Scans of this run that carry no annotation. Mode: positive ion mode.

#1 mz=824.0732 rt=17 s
185.043[7],203.053[100],204.056[9],204.124[11],207.069[8],257.952[7],365.096[8],492.946[9],508.000[8],519.878[7],
640.999[7],644.015[30],645.014[8],808.525[8]

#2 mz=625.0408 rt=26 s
393.972[4],455.987[3],475.992[4],477.988[7],540.004[18],541.008[4],558.015[5],622.029[100],623.031[36]

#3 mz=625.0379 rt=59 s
393.970[4],413.979[4],455.988[3],475.991[4],477.988[6],540.004[17],541.007[5],558.014[6],622.029[100],623.031[39]

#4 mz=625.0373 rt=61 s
331.952[3],393.971[5],455.987[4],477.989[8],540.006[16],541.008[4],558.014[6],622.029[100],623.031[44]

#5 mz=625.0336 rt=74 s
331.952[3],393.970[6],413.976[4],415.973[3],455.987[4],475.991[6],477.988[7],540.007[17],541.006[6],558.015[5],
622.028[100],623.031[48]

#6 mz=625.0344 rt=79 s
331.953[3],393.971[4],413.976[3],415.970[4],475.992[5],477.989[6],540.006[17],541.008[4],558.016[6],622.029[100],
623.030[35]

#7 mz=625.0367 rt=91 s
393.971[5],413.977[3],455.988[3],475.992[4],477.990[6],540.005[17],541.009[5],558.018[7],622.029[100],623.031[42]

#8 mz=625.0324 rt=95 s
393.973[5],415.973[4],455.989[3],475.991[4],477.987[9],540.004[19],541.008[4],558.016[5],622.028[100],623.031[38]

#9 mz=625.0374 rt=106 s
331.952[3],393.969[5],455.988[4],475.992[4],477.988[7],540.005[19],541.009[5],558.017[5],622.028[100],623.031[36]

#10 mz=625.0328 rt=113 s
331.954[3],393.970[5],413.977[4],415.973[3],455.986[5],475.996[4],477.988[10],540.006[19],541.009[6],558.017[8],
622.028[100],623.031[42]

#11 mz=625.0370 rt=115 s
393.971[5],415.970[3],455.988[4],475.993[4],477.987[7],540.005[15],541.009[4],558.016[4],622.028[100],623.031[40]

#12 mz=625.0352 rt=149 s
331.952[4],393.967[5],455.987[3],475.992[3],477.991[6],540.005[14],541.006[5],558.014[6],622.029[100],623.030[35]

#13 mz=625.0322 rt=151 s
393.970[4],455.985[4],475.991[5],477.987[6],540.005[16],541.007[4],558.017[7],622.029[100],623.032[36]

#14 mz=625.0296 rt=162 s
393.971[5],413.977[3],415.973[4],455.983[4],475.993[3],477.989[8],540.007[16],541.009[3],558.016[5],622.028[100],
623.032[36]

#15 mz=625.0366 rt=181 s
393.971[5],475.993[5],477.988[7],540.005[17],541.005[4],558.014[5],622.029[100],623.029[35]

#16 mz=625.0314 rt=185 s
393.970[4],455.984[4],475.995[4],477.990[7],540.004[14],541.010[5],558.014[5],622.030[100],623.031[37]

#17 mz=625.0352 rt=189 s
289.945[3],331.953[4],393.971[5],415.971[4],455.987[3],475.993[6],477.988[7],540.005[19],541.007[4],558.016[6],
622.030[100],623.031[40]

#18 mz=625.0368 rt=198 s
331.955[3],393.972[5],455.985[3],475.993[5],477.989[7],540.005[15],541.008[3],558.015[5],622.028[100],623.031[35]

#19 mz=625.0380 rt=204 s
331.954[4],351.960[4],393.972[5],413.978[4],415.971[4],455.984[4],475.993[5],477.987[9],540.005[21],541.006[5],
558.014[8],622.028[100],623.031[37]

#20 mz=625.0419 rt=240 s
393.970[5],413.974[3],455.987[4],477.988[6],478.989[4],540.005[15],541.014[5],558.016[7],622.029[100],623.031[39]

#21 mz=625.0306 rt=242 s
393.970[4],455.987[4],477.989[7],540.006[15],541.012[4],558.017[6],622.029[100],623.031[40]

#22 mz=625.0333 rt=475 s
393.971[5],413.977[4],415.972[4],455.989[6],475.992[5],477.987[9],540.008[16],541.009[5],558.018[7],622.028[100],
623.032[37]

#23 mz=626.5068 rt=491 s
169.110[6],187.958[7],209.949[6],292.941[11],311.950[6],373.000[6],415.979[8],478.996[9],540.005[7],541.008[13],
559.010[11],560.031[6],623.031[100],624.030[39]

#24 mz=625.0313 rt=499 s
289.939[3],331.953[3],393.970[4],413.974[3],415.970[5],455.985[5],475.990[5],477.988[6],540.008[19],541.007[4],
558.017[8],559.014[3],622.028[100],623.030[39]

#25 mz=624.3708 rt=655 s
331.955[5],393.969[5],455.988[5],475.990[4],477.990[5],540.005[15],541.007[3],558.016[7],622.029[100]

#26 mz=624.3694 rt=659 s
393.971[4],413.976[3],415.970[4],475.994[6],477.990[6],540.005[16],558.016[5],622.029[100]

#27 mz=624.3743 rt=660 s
289.943[4],331.952[4],393.971[4],455.988[5],475.994[4],477.986[9],540.006[17],558.016[6],622.029[100]

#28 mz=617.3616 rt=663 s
147.010[31],162.074[62],261.031[56],269.943[32],331.953[36],333.954[32],353.953[54],367.735[32],371.962[41],387.011[35],
414.953[33],477.990[63],539.999[100],558.011[43]

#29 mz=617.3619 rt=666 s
101.992[33],128.045[32],131.083[44],162.076[42],168.005[39],287.946[45],287.993[33],331.961[43],393.967[52],413.974[56],
415.955[36],475.994[48],477.987[46],540.007[100]

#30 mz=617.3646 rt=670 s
135.080[60],162.076[71],177.054[58],183.121[55],197.025[61],289.966[59],302.108[61],371.979[67],374.037[66],456.024[58],
475.988[67],477.991[87],494.004[68],540.003[100]

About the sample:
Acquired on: maXis Impact
Method: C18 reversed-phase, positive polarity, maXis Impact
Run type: blank
Data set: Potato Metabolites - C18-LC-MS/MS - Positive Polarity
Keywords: Potato metabolites
Repository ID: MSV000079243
